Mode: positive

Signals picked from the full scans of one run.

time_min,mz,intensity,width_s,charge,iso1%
17.45,442.292,4.2e1,6,-,-
17.45,586.530,3.8e1,13,-,-
17.45,215.126,3.4e1,7,-,-
17.45,598.623,3.3e1,10,-,-
17.45,520.475,3.1e1,6,-,-
17.45,558.495,2.8e1,18,-,-
17.45,514.526,2.4e1,2,-,-
17.45,103.957,1.8e1,4,-,-
17.45,536.513,5.1e1,13,-,-
17.45,777.541,4.2e1,4,-,-
17.45,685.205,3.1e1,6,-,-
17.45,959.570,2.4e1,9,-,-
17.45,619.435,1.5e1,5,-,-
17.46,702.674,5.1e1,12,-,-
17.46,524.516,4.6e1,12,-,-
17.46,455.310,4.4e1,17,-,-
17.46,443.334,4.4e1,4,-,-
17.46,601.534,4.1e1,4,-,-
17.46,823.539,4.1e1,4,-,-
17.46,615.551,4.0e1,13,-,-
17.46,569.584,3.7e1,19,-,-
17.46,362.930,3.3e1,3,-,-
17.46,639.662,3.0e1,5,-,-
17.46,542.553,2.6e1,7,-,-
17.46,740.713,2.2e1,4,-,-
17.46,521.486,2.0e1,4,-,-
17.46,482.448,2.0e1,4,-,-
17.46,391.283,1.7e1,7,-,-
17.46,752.706,1.6e1,6,-,-
17.47,581.574,5.8e1,20,-,-
17.47,621.609,5.4e1,13,-,-
17.47,633.601,5.1e1,8,-,-
17.47,670.607,4.7e1,3,-,-
17.47,682.640,4.4e1,6,-,-
17.47,671.615,3.5e1,13,-,-
17.47,597.610,3.3e1,9,-,-
17.47,939.591,3.0e1,4,1,60
17.48,538.525,5.8e1,14,-,-
17.48,666.647,5.7e1,4,-,-
17.48,647.626,4.1e1,4,-,-
17.48,498.501,2.6e1,8,-,-
17.48,559.487,2.5e1,7,-,-
17.48,544.476,2.2e1,9,-,-
17.48,124.088,1.6e1,8,-,-
17.49,593.564,5.8e1,7,-,-
17.49,645.606,4.9e1,7,-,-
17.49,583.594,4.8e1,13,-,-
17.49,644.489,3.7e1,4,-,-
17.49,1221.749,3.7e1,6,-,-
17.49,611.627,3.5e1,6,-,-
17.49,627.552,3.3e1,4,-,-
17.49,707.393,3.2e1,4,-,-
17.50,579.558,5.3e1,5,-,-
17.50,688.664,4.7e1,5,-,-
17.50,677.670,4.5e1,3,-,-
17.50,725.414,4.1e1,4,-,-
17.50,581.585,3.9e1,6,-,-
17.50,494.463,3.8e1,8,-,-
17.50,805.468,2.8e1,3,-,-
17.50,748.433,2.7e1,2,-,-
17.50,1222.732,2.1e1,3,-,-
17.50,754.413,5.4e1,4,-,-
17.50,540.543,5.4e1,12,-,-
17.50,710.664,3.1e1,4,-,-
17.51,609.605,5.3e1,5,-,-
17.51,536.506,5.2e1,6,-,-
17.51,567.559,4.6e1,4,-,-
17.51,589.535,4.5e1,4,-,-
17.51,570.596,4.0e1,11,-,-
17.51,665.668,3.9e1,8,-,-
17.51,549.507,3.7e1,6,-,-
17.51,512.519,3.2e1,3,-,-
17.51,703.696,3.2e1,3,-,-
17.51,569.589,2.8e1,6,-,-
17.52,670.617,4.6e1,17,-,-
17.52,600.538,4.4e1,16,-,-
17.52,504.449,1.8e1,7,-,-
17.53,593.576,5.7e1,16,-,-
17.53,730.691,4.5e1,9,-,-
17.53,601.547,3.7e1,2,-,-
17.53,673.628,3.6e1,8,-,-
17.53,573.490,3.4e1,5,-,-
17.53,939.602,2.9e1,8,-,-
17.53,572.503,2.8e1,5,-,-
17.53,612.540,2.8e1,5,-,-
17.53,525.515,2.5e1,10,-,-
17.53,571.503,2.0e1,5,-,-
17.53,493.443,1.7e1,3,-,-
17.54,602.556,5.7e1,22,-,-
17.54,642.581,5.4e1,7,-,-
17.54,526.527,4.9e1,4,-,-
17.54,645.595,4.6e1,6,-,-
17.54,304.970,3.3e1,12,-,-
17.54,508.486,3.2e1,9,-,-
17.54,541.551,2.7e1,7,-,-
17.54,521.477,2.6e1,7,-,-
17.54,735.731,2.3e1,4,-,-
17.55,229.143,3.9e1,8,-,-
17.55,542.550,3.4e1,4,-,-
17.55,612.635,2.4e1,5,-,-
17.55,519.467,2.1e1,8,-,-
17.55,605.889,1.8e1,5,-,-
17.55,637.405,1.2e1,4,-,-
17.56,548.513,5.2e1,6,-,-
17.56,617.573,5.1e1,5,-,-
17.56,668.618,4.7e1,6,-,-
17.56,629.570,3.3e1,4,-,-
17.56,556.580,2.9e1,5,-,-
17.56,419.309,2.3e1,5,-,-
17.56,524.509,4.5e1,10,-,-
17.56,575.517,4.3e1,9,-,-
17.56,510.495,3.6e1,11,-,-
17.56,712.676,2.5e1,5,-,-
17.56,568.450,1.4e1,3,-,-
17.57,686.646,4.7e1,19,-,-
17.57,567.554,4.6e1,7,-,-
17.57,661.643,4.3e1,7,-,-
17.57,589.543,3.9e1,8,-,-
17.57,682.625,3.9e1,5,-,-
17.57,182.190,3.8e1,12,-,-
17.57,684.642,3.7e1,5,-,-
17.57,656.610,3.7e1,3,-,-
17.57,557.467,3.4e1,4,-,-
17.57,112.087,2.6e1,7,-,-
17.57,689.675,2.5e1,4,-,-
17.57,509.477,1.9e1,8,-,-
17.57,619.442,1.9e1,5,-,-
17.57,940.621,1.7e1,3,-,-
17.57,495.472,1.3e1,3,-,-
17.57,505.443,1.2e1,5,-,-
17.57,470.467,1.1e1,3,-,-
17.58,704.689,5.0e1,7,-,-
17.58,579.563,4.3e1,6,-,-
17.58,229.139,3.2e1,5,-,-
17.58,598.621,3.2e1,3,-,-
17.58,573.509,3.0e1,8,-,-
17.58,549.497,2.9e1,7,-,-
17.58,547.496,2.7e1,5,-,-
17.58,667.577,2.5e1,4,-,-
17.58,772.737,2.3e1,4,-,-
17.58,583.485,2.0e1,4,-,-
17.59,601.534,4.9e1,6,-,-
17.59,722.412,2.6e1,5,-,-
17.59,847.657,1.7e1,4,-,-
17.59,569.840,1.5e1,4,-,-
17.60,273.166,4.4e1,6,-,-
17.60,534.492,3.7e1,7,-,-
17.60,647.625,3.7e1,3,-,-
17.60,462.858,1.9e1,4,-,-
17.61,102.128,4.0e1,7,-,-
17.61,551.524,3.7e1,7,-,-
17.61,530.840,3.4e1,7,-,-
17.61,748.740,2.8e1,5,-,-
17.61,562.527,5.3e1,15,-,-
17.61,186.150,3.1e1,4,-,-
17.61,773.801,3.1e1,7,-,-
17.61,526.521,2.8e1,4,-,-
17.61,585.500,2.6e1,5,-,-
17.61,523.501,2.3e1,3,-,-
17.61,508.925,1.9e1,9,-,-
17.61,487.368,1.9e1,8,-,-
17.62,615.562,4.8e1,4,-,-
17.62,560.520,3.2e1,5,-,-
17.62,530.470,1.4e1,4,-,-
17.62,393.296,1.4e1,7,-,-
17.63,530.833,3.6e1,7,-,-
17.63,599.522,3.3e1,8,-,-
17.63,141.139,3.1e1,3,-,-
17.63,902.722,2.1e1,4,-,-
17.63,960.597,1.2e1,4,-,-
17.64,614.560,4.1e1,8,-,-
17.64,655.589,3.7e1,7,-,-
17.64,462.845,2.3e1,9,-,-
17.64,705.828,2.1e1,4,-,-
17.64,514.531,1.6e1,3,-,-
17.64,764.543,1.5e1,6,-,-
17.65,597.610,2.9e1,6,-,-
17.65,909.789,2.5e1,6,-,-
17.65,556.571,2.3e1,3,-,-
17.65,496.477,2.0e1,6,-,-
17.65,294.941,1.5e1,5,-,-
17.66,1006.751,4.4e1,11,-,-
17.66,1142.744,3.6e1,4,-,-
17.66,841.800,3.4e1,12,-,-
17.66,1414.652,2.8e1,3,-,-
17.66,555.569,2.2e1,4,-,-
17.66,567.899,2.0e1,4,-,-
17.66,1353.744,1.7e1,4,-,-
17.66,1221.749,4.8e1,11,-,-
17.66,586.534,3.2e1,6,-,-
17.66,561.514,2.9e1,2,-,-
17.66,613.547,2.9e1,2,-,-
17.66,584.609,2.7e1,6,-,-
17.66,740.685,2.4e1,8,-,-
17.66,506.462,2.0e1,6,-,-
17.67,1178.774,5.1e1,3,-,-
17.67,938.767,4.9e1,11,-,-
17.67,591.566,4.5e1,3,-,-
17.67,1074.747,4.2e1,6,-,-
17.67,643.585,3.9e1,8,-,-
17.67,1142.722,3.7e1,10,-,-
17.67,1210.707,3.7e1,10,-,-
17.67,565.540,3.6e1,3,-,-
17.67,1149.790,2.8e1,6,-,-
17.67,1084.755,1.9e1,4,-,-
17.68,663.651,4.2e1,5,-,-
17.68,575.513,3.1e1,4,-,-
17.68,1285.754,2.9e1,4,-,-
17.68,573.513,2.5e1,5,-,-
17.68,227.959,2.1e1,3,-,-
17.69,870.771,5.7e1,11,1,34
17.69,559.495,3.4e1,7,-,-
17.69,1081.811,3.3e1,9,-,-
17.69,572.507,3.1e1,8,-,-
17.69,687.657,2.8e1,8,-,-
17.69,1482.618,2.4e1,6,-,-
17.69,864.754,1.7e1,3,-,-
17.70,647.606,5.7e1,4,-,-
17.70,633.605,5.5e1,3,-,-
17.70,628.572,4.9e1,8,-,-
17.70,659.619,4.2e1,10,-,-
17.70,522.491,4.1e1,4,-,-
17.70,728.700,2.8e1,3,-,-
17.70,625.541,2.6e1,5,-,-
17.70,1285.779,2.4e1,5,-,-
17.70,1211.716,1.7e1,9,-,-
17.70,544.474,1.6e1,4,-,-
17.71,647.619,4.6e1,4,-,-
17.71,574.524,4.5e1,16,-,-
17.71,657.604,3.5e1,11,-,-
17.71,1217.789,3.0e1,7,-,-
17.71,508.928,2.0e1,5,-,-
17.71,822.969,1.9e1,6,-,-
17.71,442.303,1.7e1,3,-,-
17.72,877.841,5.6e1,7,-,-
17.72,631.584,5.0e1,5,-,-
17.72,643.576,4.2e1,5,-,-
17.72,684.632,4.0e1,10,-,-
17.72,671.624,3.9e1,5,-,-
17.72,1210.732,3.2e1,4,-,-
17.72,1222.741,3.0e1,6,-,-
17.72,712.657,2.8e1,8,-,-
17.72,539.527,2.8e1,4,-,-
17.72,651.557,2.3e1,4,-,-
17.72,521.485,2.3e1,4,-,-
17.72,431.916,2.2e1,4,-,-
17.72,535.486,2.2e1,3,-,-
17.72,569.580,2.0e1,5,-,-
17.72,579.551,5.0e1,7,-,-
17.72,532.480,3.1e1,6,-,-
17.72,697.652,2.9e1,5,-,-
17.72,665.549,2.2e1,4,-,-
17.72,567.883,2.0e1,3,-,-
17.73,649.628,5.6e1,5,-,-
17.73,688.659,5.1e1,12,-,-
17.73,550.533,4.8e1,4,-,-
17.73,945.833,4.5e1,11,-,-
17.73,548.513,4.4e1,7,-,-
17.73,1022.646,4.2e1,6,-,-
17.73,545.477,2.9e1,6,-,-
17.73,533.472,2.4e1,12,-,-
17.73,902.720,2.0e1,6,-,-
17.73,635.883,1.7e1,4,-,-
17.74,619.594,5.7e1,6,-,-
17.74,704.675,5.2e1,5,-,-
17.74,702.681,5.1e1,4,-,-
17.74,614.551,4.9e1,8,-,-
17.74,714.678,4.1e1,12,-,-
17.74,553.547,4.1e1,6,-,-
17.74,598.608,3.6e1,4,-,-
17.74,496.473,3.0e1,3,-,-
17.74,977.773,2.7e1,5,-,-
17.74,683.617,2.7e1,4,-,-
17.74,1181.737,1.6e1,5,-,-
17.75,673.635,4.3e1,4,-,-
17.75,668.605,3.3e1,5,-,-
17.75,338.344,2.8e1,4,-,-
17.76,633.603,5.7e1,2,-,-
17.76,692.693,5.6e1,3,-,-
17.76,623.617,5.5e1,6,-,-
17.76,656.609,5.3e1,5,-,-
17.76,645.599,4.9e1,6,-,-
17.76,700.669,4.8e1,5,-,-
17.76,877.860,4.6e1,3,-,-
17.76,540.540,4.4e1,3,-,-
17.76,441.296,4.3e1,5,-,-
17.76,718.716,3.8e1,5,-,-
17.76,615.556,3.8e1,5,-,-
17.76,510.496,3.4e1,4,-,-
17.76,229.138,2.8e1,3,-,-
17.76,965.614,2.6e1,4,-,-
17.76,750.781,2.4e1,6,-,-
17.76,585.496,2.0e1,4,-,-
17.77,563.526,4.9e1,21,-,-
17.77,579.564,4.6e1,5,-,-
17.77,575.523,4.5e1,5,-,-
17.77,520.480,2.8e1,17,-,-
17.77,722.413,2.2e1,5,-,-
17.77,523.502,2.0e1,8,-,-
17.77,803.803,1.8e1,3,-,-
17.77,591.558,5.5e1,6,-,-
17.77,619.586,5.3e1,4,-,-
17.77,682.631,5.1e1,3,-,-
17.77,642.592,5.0e1,5,-,-
17.77,567.558,4.5e1,8,-,-
17.77,577.542,4.2e1,9,-,-
17.77,587.522,3.9e1,4,-,-
17.77,273.169,3.8e1,10,-,-
17.77,512.506,3.1e1,7,-,-
17.77,542.559,2.9e1,5,-,-
17.77,773.795,2.8e1,4,-,-
17.77,508.481,2.5e1,6,-,-
17.78,595.595,5.4e1,7,-,-
17.78,538.531,4.7e1,6,-,-
17.78,683.627,3.8e1,4,-,-
17.78,534.502,3.5e1,8,-,-
17.78,599.517,3.2e1,3,-,-
17.79,588.542,5.2e1,8,-,-
17.79,671.608,3.1e1,3,-,-
17.79,667.583,2.5e1,6,-,-
17.79,595.484,1.9e1,4,-,-
17.81,665.681,3.2e1,3,-,-
17.82,313.907,4.7e1,4,-,-
17.83,100.011,5.6e1,2,-,-
17.83,262.867,5.0e1,3,-,-
17.83,102.508,4.6e1,3,-,-
17.83,201.979,4.3e1,3,-,-
17.83,178.991,3.9e1,2,-,-
17.83,475.730,3.4e1,4,-,-
17.83,389.805,3.3e1,3,-,-
17.83,108.963,2.5e1,7,-,-
17.84,246.869,3.8e1,4,-,-
17.84,442.739,2.1e1,3,-,-
17.85,124.957,2.3e1,6,-,-
17.85,325.820,2.0e1,7,-,-
17.86,158.006,2.5e1,3,-,-
17.88,423.752,1.6e1,3,-,-
17.88,448.719,1.5e1,4,-,-
17.88,174.950,1.8e1,8,-,-
17.89,217.864,3.4e1,6,-,-
17.89,293.853,2.3e1,4,-,-
17.89,520.709,2.0e1,4,-,-
17.89,211.896,1.6e1,4,-,-
17.90,125.965,2.5e1,6,-,-
17.90,183.963,1.7e1,5,-,-
17.90,471.732,1.2e1,3,-,-
17.91,158.002,1.9e1,5,-,-
17.91,178.993,1.6e1,4,-,-
17.91,176.974,1.0e1,5,-,-
17.92,199.987,4.9e1,8,-,-
17.92,434.702,2.5e1,3,-,-
17.92,163.990,1.8e1,3,-,-
17.93,299.902,3.4e1,4,-,-
17.93,117.934,2.4e1,7,-,-
17.94,156.970,5.5e1,4,-,-
17.94,275.887,4.9e1,6,-,-
17.94,453.778,4.0e1,3,-,-
17.94,408.785,3.7e1,5,-,-
17.94,262.858,3.3e1,5,-,-
17.94,117.938,3.3e1,8,-,-
17.94,110.518,3.0e1,7,-,-
17.94,155.980,2.1e1,6,-,-
17.94,109.020,1.4e1,4,-,-
17.94,246.866,2.8e1,5,-,-
17.95,136.462,1.8e1,8,-,-
17.95,431.753,1.6e1,7,-,-
17.95,111.522,1.1e1,5,-,-
17.96,576.662,1.5e1,4,-,-
17.97,156.966,4.6e1,5,-,-
17.97,457.748,1.3e1,3,-,-
17.98,149.958,3.4e1,5,-,-
17.98,134.475,1.4e1,3,-,-
17.99,185.962,3.7e1,3,-,-
17.99,259.883,3.2e1,11,-,-
17.99,144.984,2.9e1,11,-,-
17.99,236.947,2.7e1,5,-,-
17.99,426.857,2.5e1,4,-,-
17.99,125.470,2.1e1,15,-,-
17.99,138.985,1.9e1,4,-,-
17.99,490.728,1.8e1,6,-,-
17.99,699.600,1.7e1,7,-,-
17.99,206.433,1.6e1,5,-,-
17.99,173.948,1.2e1,7,-,-
17.99,130.012,1.2e1,4,-,-
17.99,127.456,1.5e1,8,-,-
17.99,211.928,1.4e1,5,-,-
18.00,210.922,5.4e1,8,-,-
18.00,293.846,3.0e1,5,-,-
18.01,386.827,3.9e1,4,-,-
18.01,127.454,1.7e1,5,-,-
18.01,187.959,1.6e1,3,-,-
18.01,152.990,1.2e1,4,-,-
18.02,309.843,3.2e1,9,-,-
18.02,185.916,2.0e1,9,-,-
18.02,503.754,2.0e1,5,-,-
18.02,459.746,1.6e1,7,-,-
18.02,291.854,1.5e1,3,-,-
18.02,457.761,1.3e1,4,-,-
18.02,351.867,1.3e1,9,-,-
18.02,241.395,1.2e1,5,-,-
